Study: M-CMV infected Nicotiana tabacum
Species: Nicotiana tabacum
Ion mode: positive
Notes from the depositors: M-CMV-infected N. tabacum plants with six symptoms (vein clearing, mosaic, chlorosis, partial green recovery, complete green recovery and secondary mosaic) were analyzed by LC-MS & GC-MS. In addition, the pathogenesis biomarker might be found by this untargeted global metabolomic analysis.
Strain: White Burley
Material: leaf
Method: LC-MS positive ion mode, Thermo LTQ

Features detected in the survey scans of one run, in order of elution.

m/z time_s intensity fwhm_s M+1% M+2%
493.5 336 1.3e4 3 - -
329.4 336 4.8e4 2 - -
494.0 336 4.3e4 2 - -
522.6 336 3.3e4 2 - -
844.0 336 2.7e4 6 77 -
800.8 336 2.3e4 8 - -
822.5 336 2.3e4 4 - -
644.9 336 2.2e4 4 - -
893.3 336 2.2e4 3 - -
255.2 336 1.9e4 3 - -
873.9 336 1.9e4 5 - -
666.5 336 1.7e4 4 - -
315.4 336 1.6e4 4 - -
697.9 337 6.7e4 5 - -
122.9 337 2.7e4 4 - -
823.6 337 2.7e4 3 - -
337.5 337 2.6e4 3 - -
717.7 337 2.6e4 3 - -
883.8 337 2.3e4 9 - -
858.7 337 2.2e4 19 - -
922.8 337 1.9e4 6 - -
841.9 337 1.8e4 6 - -
983.7 337 1.7e4 5 - -
944.1 337 1.7e4 4 - -
953.5 337 1.6e4 7 - -
712.5 337 1.6e4 3 - -
952.8 337 1.5e4 10 - -
667.5 337 1.5e4 9 - -
767.9 337 1.4e4 3 - -
90.9 337 7.1e4 6 - -
874.8 337 6.5e4 2 - -
900.8 337 6.4e4 3 - -
672.9 337 5.5e4 2 55 18
852.8 337 5.2e4 4 - -
902.7 337 5.2e4 7 - -
927.9 337 3.9e4 7 - -
763.5 337 3.8e4 3 36 -
851.9 337 3.5e4 5 - -
859.7 337 3.4e4 8 - -
899.8 337 3.4e4 3 - -
927.0 337 3.1e4 11 - -
259.3 337 3.1e4 3 - -
832.5 337 2.7e4 5 - -
291.3 337 2.6e4 2 - -
872.1 337 2.3e4 3 - -
979.6 337 2.3e4 4 - -
368.6 337 2.2e4 3 - -
873.0 337 2.1e4 7 - -
864.9 337 2.1e4 3 79 -
885.7 337 1.9e4 7 - -
313.3 337 1.9e4 3 - -
978.3 337 1.8e4 3 - -
413.5 337 1.8e4 2 - -
680.5 337 1.8e4 4 - -
715.7 337 1.7e4 9 - -
972.5 337 1.6e4 4 - -
512.5 337 1.6e4 3 - -
473.1 337 1.5e4 3 - -
895.8 337 1.4e4 7 68 -
137.0 337 1.4e4 3 - -
725.5 337 1.4e4 5 - -
685.9 337 1.3e4 4 - -
912.6 337 5.4e4 7 - -
424.5 337 3.2e4 3 41 -
862.6 337 2.4e4 6 76 -
327.3 337 2.4e4 2 - -
719.7 337 2.2e4 5 - -
845.9 337 2.1e4 4 - -
468.6 337 2.0e4 3 - -
825.9 337 2.0e4 7 - -
942.7 337 1.6e4 4 - -
897.8 337 1.4e4 7 - -
385.5 337 1.3e4 3 - -
986.6 337 1.3e4 5 - -
380.4 338 5.1e4 2 26 -
292.3 338 4.7e4 2 - -
336.4 338 3.7e4 3 - -
377.5 338 3.6e4 2 - -
476.6 338 2.7e4 2 43 -
824.6 338 2.2e4 6 - -
991.8 338 2.1e4 4 - -
341.4 338 2.0e4 5 - -
429.5 338 1.9e4 3 - -
330.3 338 2.2e4 3 - -
346.3 339 3.6e4 8 - -
869.8 339 1.7e4 8 - -
445.3 339 6.5e4 3 20 -
270.4 339 3.8e4 2 - -
928.9 339 3.6e4 6 - -
449.6 339 2.8e4 3 28 -
351.4 339 2.5e4 2 - -
854.9 339 2.1e4 3 - -
427.4 339 2.1e4 3 - -
743.7 339 2.1e4 2 63 -
192.2 339 1.6e4 5 - -
355.4 339 1.4e4 7 - -
394.5 339 1.4e4 8 - -
972.8 340 2.1e4 2 - -
926.2 341 1.5e4 3 - -
510.7 341 1.4e4 3 - -
